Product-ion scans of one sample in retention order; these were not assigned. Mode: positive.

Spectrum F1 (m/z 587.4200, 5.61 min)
(89.0594,5),(133.0857,5),(199.1694,100),(200.1730,12),(569.3900,20),(570.3940,6),(587.4199,17)

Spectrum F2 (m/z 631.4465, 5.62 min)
(89.0598,5),(133.0870,5),(199.1696,100),(200.1731,12),(613.4155,13),(614.4188,4),(631.4465,18)

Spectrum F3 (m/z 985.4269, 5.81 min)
(133.0866,7),(145.0989,9),(157.1070,7),(165.0699,7),(179.0845,9),(221.1397,7),(275.1891,7),(304.2108,7),(371.1553,7),(423.2540,8),(745.3896,9),(805.3531,8),(806.3592,13),(863.4053,10),(864.4048,9),(923.4270,14),(925.4171,11),(926.4051,10),(981.4760,9),(982.4650,9),(983.4441,50),(985.4300,100)

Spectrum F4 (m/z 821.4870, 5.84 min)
(89.0578,10),(117.0907,6),(133.0937,8),(169.0965,5),(171.1375,14),(183.1243,5),(216.1312,5),(221.1394,4),(279.2070,4),(281.2433,5),(399.2488,7),(459.2791,4),(639.3439,5),(700.3574,6),(738.5225,6),(754.4181,5),(760.3886,5),(760.4255,5),(817.5369,11),(818.5513,6),(819.5570,8),(821.4841,100)

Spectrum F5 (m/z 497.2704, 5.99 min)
(89.0584,9),(93.0678,7),(125.0925,7),(159.0416,10),(159.1178,7),(179.1452,6),(189.1673,7),(217.1090,7),(227.2041,9),(241.1915,7),(261.2413,7),(279.1510,10),(313.0820,6),(321.1618,10),(378.2366,6),(380.2556,8),(437.2420,26),(438.2520,11),(446.7838,7),(451.2066,7),(495.2577,29),(497.2741,100)

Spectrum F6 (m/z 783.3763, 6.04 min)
(89.0606,9),(171.1173,13),(171.1409,8),(177.1132,8),(183.1207,5),(221.1369,5),(229.1438,5),(483.2735,6),(541.3094,8),(543.2945,14),(604.3440,5),(661.3582,5),(663.3309,6),(721.3780,13),(722.3840,12),(723.3578,16),(724.3549,12),(779.3959,8),(780.3982,6),(781.3967,79),(781.4771,9),(783.3774,100)

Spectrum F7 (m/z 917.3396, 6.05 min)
(109.1034,7),(119.0830,5),(149.0230,13),(193.0501,9),(194.0532,4),(195.1169,4),(237.1653,8),(263.1788,5),(305.2206,9),(385.0966,15),(440.3134,5),(557.3048,5),(577.1335,100),(578.1346,33),(579.1420,12),(580.1434,6),(743.3823,5),(857.4146,11),(913.4321,6),(914.3142,4),(914.4268,9),(914.4710,6)

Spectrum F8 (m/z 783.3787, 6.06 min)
(133.0882,10),(199.1259,7),(227.2080,6),(265.1920,8),(423.2534,6),(481.2882,6),(541.3201,8),(543.2881,9),(601.3364,12),(601.3644,10),(603.3137,19),(661.3693,8),(663.3322,10),(664.3351,9),(721.3730,22),(723.3520,16),(724.3566,10),(779.4078,11),(779.5106,8),(780.3873,6),(781.3989,80),(783.3796,100)

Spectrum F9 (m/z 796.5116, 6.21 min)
(89.0596,2),(133.0856,3),(177.1130,2),(227.2014,2),(228.2039,2),(595.3305,3),(792.5559,2),(793.4771,5),(793.9803,6),(794.4797,3),(794.9817,1),(796.5114,100)

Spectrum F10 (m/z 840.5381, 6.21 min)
(89.0595,2),(133.0859,2),(227.2015,4),(228.2052,2),(639.3560,3),(836.5853,2),(837.5027,4),(838.0075,3),(838.5092,1),(840.5379,100)

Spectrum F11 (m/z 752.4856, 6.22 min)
(89.0592,2),(133.0860,3),(177.1130,1),(227.1993,2),(228.2055,2),(551.3038,3),(749.4512,3),(749.9517,3),(752.4855,100)

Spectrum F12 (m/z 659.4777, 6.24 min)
(89.0592,7),(133.0855,7),(177.1117,5),(227.2008,100),(228.2046,14),(641.4482,11),(642.4490,4),(659.4776,18)

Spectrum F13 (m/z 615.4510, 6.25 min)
(89.0591,5),(133.0857,7),(177.1118,4),(227.2008,100),(228.2041,17),(597.4216,15),(598.4265,5),(615.4507,16)

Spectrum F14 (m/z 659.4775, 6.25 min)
(89.0595,6),(133.0858,7),(177.1125,3),(227.2008,100),(228.2039,15),(641.4471,11),(642.4516,4),(659.4785,18)

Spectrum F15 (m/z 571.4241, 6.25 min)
(89.0592,5),(133.0854,5),(227.2010,100),(228.2039,17),(553.3953,13),(554.3983,4),(571.4257,7)

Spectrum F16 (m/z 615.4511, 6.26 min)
(89.0597,5),(133.0858,7),(177.1124,4),(227.2006,100),(228.2044,19),(597.4210,19),(598.4249,6),(615.4505,21)

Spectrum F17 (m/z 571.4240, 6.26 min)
(89.0592,4),(133.0858,4),(227.2009,100),(228.2042,17),(553.3953,13),(554.3983,5),(571.4252,8)

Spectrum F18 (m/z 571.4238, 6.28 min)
(89.0591,4),(133.0854,5),(227.2008,100),(228.2043,18),(553.3950,16),(554.3986,5),(571.4241,10)

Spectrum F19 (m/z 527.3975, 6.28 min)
(89.0593,3),(133.0854,5),(227.2008,100),(228.2039,17),(509.3687,17),(510.3720,5),(527.3973,6)

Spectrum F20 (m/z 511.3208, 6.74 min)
(89.0590,19),(117.0908,4),(123.1174,4),(131.0724,4),(133.0851,6),(166.0909,4),(177.1148,5),(227.2001,34),(228.2056,4),(255.2322,100),(256.2371,16),(257.2410,7),(500.8466,3),(509.3017,4),(511.3198,95)

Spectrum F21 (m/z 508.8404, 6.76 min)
(89.0590,6),(117.0877,5),(133.0872,8),(166.0912,4),(177.1109,6),(210.1215,7),(227.2006,67),(228.2058,11),(255.2314,100),(256.2358,23),(377.2200,4),(500.3109,4),(500.8350,4),(507.2940,10)

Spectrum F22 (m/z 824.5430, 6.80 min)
(255.2314,3),(256.2339,3),(595.3320,3),(820.5919,2),(821.5959,1),(824.5441,100)

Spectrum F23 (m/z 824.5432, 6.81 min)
(255.2310,3),(256.2358,2),(595.3307,3),(820.5888,3),(821.5939,1),(824.5430,100)

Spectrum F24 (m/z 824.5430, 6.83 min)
(255.2317,3),(256.2365,2),(595.3329,2),(820.5911,3),(824.5433,100)

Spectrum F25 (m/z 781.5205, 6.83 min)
(779.5138,100),(781.5208,12)

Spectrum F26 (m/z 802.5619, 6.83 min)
(89.0592,5),(133.0856,9),(177.1116,4),(255.2323,100),(256.2355,16),(387.3115,4),(802.5621,9)

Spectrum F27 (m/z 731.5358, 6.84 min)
(89.0592,5),(133.0859,7),(255.2321,100),(256.2357,17),(713.5048,12),(714.5076,5),(731.5351,36)

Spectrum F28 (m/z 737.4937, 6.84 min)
(735.4878,100),(737.4946,10)

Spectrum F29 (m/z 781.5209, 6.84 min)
(779.5148,100),(781.5208,11)

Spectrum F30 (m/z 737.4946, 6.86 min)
(735.4872,100),(737.4937,10)

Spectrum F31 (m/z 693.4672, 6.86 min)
(691.4614,100),(693.4676,10)

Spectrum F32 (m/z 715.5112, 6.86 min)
(89.0594,6),(133.0858,8),(177.1121,5),(255.2322,100),(256.2354,18),(713.5049,12)

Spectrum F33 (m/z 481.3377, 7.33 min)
(89.0599,21),(133.0853,25),(134.0865,3),(177.1128,12),(221.1375,5),(283.2632,100),(284.2660,20)

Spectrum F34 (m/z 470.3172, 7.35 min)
(85.0992,4),(89.0573,6),(95.0859,5),(97.1006,3),(133.0866,11),(166.0921,6),(188.1025,6),(239.2442,3),(283.2635,100),(284.2688,21),(421.2513,4),(470.3218,9)

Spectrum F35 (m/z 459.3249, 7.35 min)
(85.1003,4),(89.0584,24),(109.1005,4),(124.0800,3),(133.0849,30),(155.0983,6),(177.1121,11),(178.1141,4),(221.1378,7),(239.2336,5),(283.2634,100),(284.2662,18),(285.2683,5)

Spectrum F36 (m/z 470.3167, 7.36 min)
(82.0757,3),(89.0605,5),(95.0851,6),(109.1023,5),(123.1171,5),(133.0860,3),(166.0902,6),(188.1008,4),(210.1160,3),(237.2240,4),(239.2370,14),(283.2631,100),(284.2685,26),(285.2733,4),(470.3209,6)

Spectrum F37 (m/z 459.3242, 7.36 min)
(87.0445,3),(89.0592,25),(95.0851,3),(123.1163,3),(133.0856,27),(177.1136,13),(199.1262,3),(221.1401,3),(239.2394,4),(283.2642,100),(284.2678,19)

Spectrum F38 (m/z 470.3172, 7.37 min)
(85.1005,4),(89.0594,4),(95.0844,4),(133.0844,5),(210.1187,4),(239.2375,9),(254.1400,3),(283.2643,100),(284.2677,23),(470.3221,4)

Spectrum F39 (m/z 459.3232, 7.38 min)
(89.0592,28),(133.0857,28),(177.1130,20),(283.2638,100),(284.2686,20),(457.2839,3)

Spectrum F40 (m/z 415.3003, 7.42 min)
(81.0708,10),(89.0581,30),(95.0850,4),(97.1068,4),(119.0863,8),(120.0910,4),(123.1144,5),(124.0783,4),(125.1310,5),(133.0853,51),(151.1502,4),(152.0770,4),(155.0987,5),(177.1126,29),(193.1072,4),(221.1337,4),(235.2385,5),(239.2369,14),(283.2658,100),(284.2690,11),(295.2606,9),(310.3034,4)

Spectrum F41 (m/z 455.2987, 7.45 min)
(95.0861,12),(98.9593,7),(98.9842,8),(103.0357,11),(109.0983,9),(116.9967,12),(133.1039,9),(163.1485,10),(173.0804,16),(190.1672,11),(191.1599,9),(203.1102,8),(210.9471,7),(227.1961,12),(232.2131,8),(283.2638,15),(284.2611,7),(309.2748,7),(321.2415,8),(439.3522,11),(453.3226,16),(455.2939,100)

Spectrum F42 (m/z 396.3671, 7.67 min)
(81.0675,7),(86.0950,57),(121.1028,8),(123.0816,6),(132.1017,100),(133.0923,9),(134.0885,4),(139.0981,6),(139.1080,7),(149.1331,7),(163.1510,5),(173.1298,6),(214.1670,5),(346.8582,7),(350.3440,9),(351.2687,7),(378.3261,7),(379.2995,6),(379.3428,6),(394.2218,6)

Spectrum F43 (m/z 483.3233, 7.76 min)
(86.0593,6),(87.0429,5),(93.0693,4),(131.0824,5),(132.1037,6),(177.1148,4),(193.0841,4),(218.0787,5),(255.2325,5),(259.0737,4),(283.2575,4),(301.2854,4),(309.2719,6),(311.2920,4),(332.1765,5),(361.3106,5),(381.3389,4),(480.3480,5),(480.3804,4),(481.3491,100),(481.5595,4),(483.3278,61)

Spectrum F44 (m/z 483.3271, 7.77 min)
(115.0696,4),(119.0850,3),(123.1130,4),(133.0846,5),(162.1362,3),(173.0902,5),(335.2915,4),(342.9189,3),(361.3166,6),(364.3351,3),(421.3420,4),(440.3004,3),(481.1738,4),(481.2667,4),(481.3509,95),(483.3286,100)

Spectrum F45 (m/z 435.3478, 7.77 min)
(95.0853,4),(98.9845,100),(100.9928,6),(116.9918,7),(139.1092,4),(213.0060,9),(227.1942,6),(252.0830,4),(255.2384,5),(256.2410,4),(268.1778,6),(269.1527,6),(283.2667,8),(286.2037,5),(287.1492,5),(299.1169,3),(301.0976,3),(336.2293,5),(377.2851,4),(433.3029,7)

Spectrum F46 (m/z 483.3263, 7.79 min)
(89.0584,5),(97.1014,4),(107.0884,4),(117.0918,4),(119.0819,4),(121.0647,6),(121.0996,10),(167.1351,5),(174.9793,4),(177.1093,5),(233.1755,4),(239.2333,5),(311.2887,4),(352.1974,4),(362.2278,4),(369.2045,4),(456.2174,4),(464.2766,5),(480.1995,4),(480.2778,4),(481.3474,100),(483.3315,35)

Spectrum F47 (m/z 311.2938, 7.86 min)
(83.0857,6),(101.0615,7),(109.1026,8),(123.1169,9),(125.0984,6),(162.1514,9),(254.2066,8),(292.1071,6),(309.2228,6),(309.2789,15),(309.3287,5),(311.2972,100)

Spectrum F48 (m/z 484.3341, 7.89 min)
(80.0516,4),(89.0607,9),(97.1024,9),(110.1045,5),(111.1166,5),(115.1100,7),(117.0952,6),(124.0784,5),(133.0864,7),(165.1651,5),(166.0919,5),(210.1081,4),(221.1400,5),(263.2439,5),(267.2701,13),(276.1602,6),(311.2952,100),(311.6753,4),(312.2965,34),(321.2281,4),(455.2599,5),(481.3481,6)

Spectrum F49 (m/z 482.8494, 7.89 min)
(83.0809,4),(85.1014,12),(87.0409,4),(91.0720,4),(109.1010,3),(111.1186,5),(123.1197,4),(127.0921,4),(133.0841,9),(134.0682,4),(162.0863,4),(171.1335,5),(177.1198,6),(206.0999,4),(210.1150,4),(221.1437,6),(311.2945,100),(312.2940,25),(378.2238,4),(421.2379,5),(480.5761,4),(481.3391,4)

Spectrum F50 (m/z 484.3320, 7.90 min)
(81.0686,4),(85.0993,3),(89.0617,8),(123.1146,4),(125.1311,4),(144.0832,3),(166.0877,4),(177.1163,9),(188.0989,5),(232.1317,5),(234.9372,3),(249.2597,3),(267.2690,7),(311.2390,4),(311.2946,100),(312.2979,21),(321.2392,4),(333.1892,5),(375.1958,3),(437.2226,3)

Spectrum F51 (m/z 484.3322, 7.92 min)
(83.0855,3),(89.0578,5),(95.0854,3),(133.0881,4),(144.0779,3),(166.0927,6),(175.1340,3),(177.1106,4),(188.1028,6),(210.1188,3),(232.1297,4),(267.2673,10),(311.2938,100),(312.2993,22),(313.3009,5),(481.3485,5)

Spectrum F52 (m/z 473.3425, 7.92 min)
(89.0596,28),(133.0857,32),(155.0979,4),(177.1120,15),(221.1405,5),(311.2953,100),(312.2982,27)

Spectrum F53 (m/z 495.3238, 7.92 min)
(87.0431,4),(89.0597,19),(95.0869,4),(133.0850,26),(155.0960,4),(177.1122,15),(221.1381,4),(265.1653,6),(311.2937,98),(312.2998,24),(313.3042,3),(327.2062,4),(343.7621,3),(495.3239,100)

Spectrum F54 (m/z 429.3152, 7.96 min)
(81.0701,4),(83.0837,4),(85.1047,6),(89.0588,18),(97.1078,5),(111.1168,5),(133.0858,37),(155.1051,4),(177.1147,14),(178.1153,9),(199.0549,4),(219.1268,4),(227.2053,4),(267.2504,4),(267.2756,4),(311.2955,100),(312.2941,13),(313.2991,6),(324.3347,6),(411.3320,4),(415.2529,8),(426.7856,13)

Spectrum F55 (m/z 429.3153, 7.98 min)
(81.0643,7),(89.0635,35),(109.1024,9),(121.1032,4),(133.0828,31),(153.1533,6),(171.1409,6),(175.0970,6),(176.1002,5),(177.1120,10),(185.1836,7),(256.0483,9),(267.2690,9),(299.9495,16),(311.2955,100),(312.3006,11),(319.2904,6),(353.2132,6),(371.2313,5),(425.5235,7),(426.3934,6),(427.2972,12)

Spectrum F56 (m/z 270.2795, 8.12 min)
(84.0719,1),(85.0998,5),(135.1194,1),(139.0744,1),(219.9771,2),(227.1436,1),(244.7487,1),(252.2691,1),(260.0911,2),(270.2810,100)

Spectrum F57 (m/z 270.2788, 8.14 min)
(83.0844,11),(252.2699,3),(253.0526,5),(254.9123,6),(270.2806,100)

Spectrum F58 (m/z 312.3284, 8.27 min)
(108.0876,2),(131.0856,2),(237.2226,2),(252.2373,2),(268.2968,2),(270.2705,6),(279.7615,1),(286.3134,2),(295.2311,2),(310.3133,3),(312.3269,100)

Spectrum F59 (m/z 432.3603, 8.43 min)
(98.9837,100),(107.0876,5),(109.0996,5),(116.9931,5),(169.1910,5),(180.9785,5),(191.0744,7),(191.1039,14),(198.9956,5),(202.1530,6),(214.0077,5),(214.9895,7),(217.1222,5),(229.0064,4),(230.9718,5),(267.1843,4),(283.2698,6),(326.3165,5),(327.0471,5),(415.2602,4),(430.3875,4),(432.3553,19)

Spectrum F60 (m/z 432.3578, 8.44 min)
(98.9832,100),(116.9950,11),(133.0997,7),(164.1124,5),(191.1068,12),(192.1102,4),(207.0990,5),(214.9967,6),(217.1070,4),(229.0005,4),(230.9826,4),(237.0382,4),(247.0071,4),(284.2588,4),(284.8153,3),(287.1903,3),(293.2833,3),(311.2987,4),(326.3027,5),(326.3294,5),(432.3559,16)

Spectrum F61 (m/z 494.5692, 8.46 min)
(83.0870,7),(97.1019,8),(98.9827,65),(107.0830,8),(121.0988,9),(139.1096,7),(169.1586,12),(226.8124,12),(242.2851,8),(255.2243,11),(277.3356,9),(284.2683,9),(311.1844,12),(311.3027,13),(313.2983,15),(330.1568,8),(373.1716,13),(375.3611,8),(435.3662,9),(474.3812,8),(479.4391,10),(494.5681,100)

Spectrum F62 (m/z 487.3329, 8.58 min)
(99.0795,6),(169.0442,5),(194.1216,7),(227.2013,6),(248.1813,6),(263.0486,6),(263.0868,32),(264.0792,6),(291.2340,5),(297.2761,6),(319.1449,13),(320.1630,7),(320.3360,6),(375.2084,36),(376.2057,28),(377.2144,7),(431.2723,46),(431.4970,6),(432.2732,9),(434.2464,6),(485.3021,14),(487.3369,100)

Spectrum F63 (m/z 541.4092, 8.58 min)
(87.0429,6),(123.1178,2),(134.0917,3),(146.0920,3),(215.1304,3),(219.1177,3),(221.1354,4),(227.1544,3),(245.2205,3),(283.2296,3),(283.2831,11),(297.0866,3),(300.3240,4),(313.2984,3),(349.2636,2),(372.1047,3),(423.2868,3),(504.4627,3),(538.5374,5),(539.2620,3),(539.5498,3),(541.4094,100)

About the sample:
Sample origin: Homo sapiens
Mass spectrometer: maXis impact HD
Study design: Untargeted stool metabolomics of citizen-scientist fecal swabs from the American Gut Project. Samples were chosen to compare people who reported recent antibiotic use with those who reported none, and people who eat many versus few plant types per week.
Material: stool (fecal swab)
Method: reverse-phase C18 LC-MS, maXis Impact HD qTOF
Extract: 90% ethanol-water
Data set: American Gut Phase 1 - Metabolomics
Accession: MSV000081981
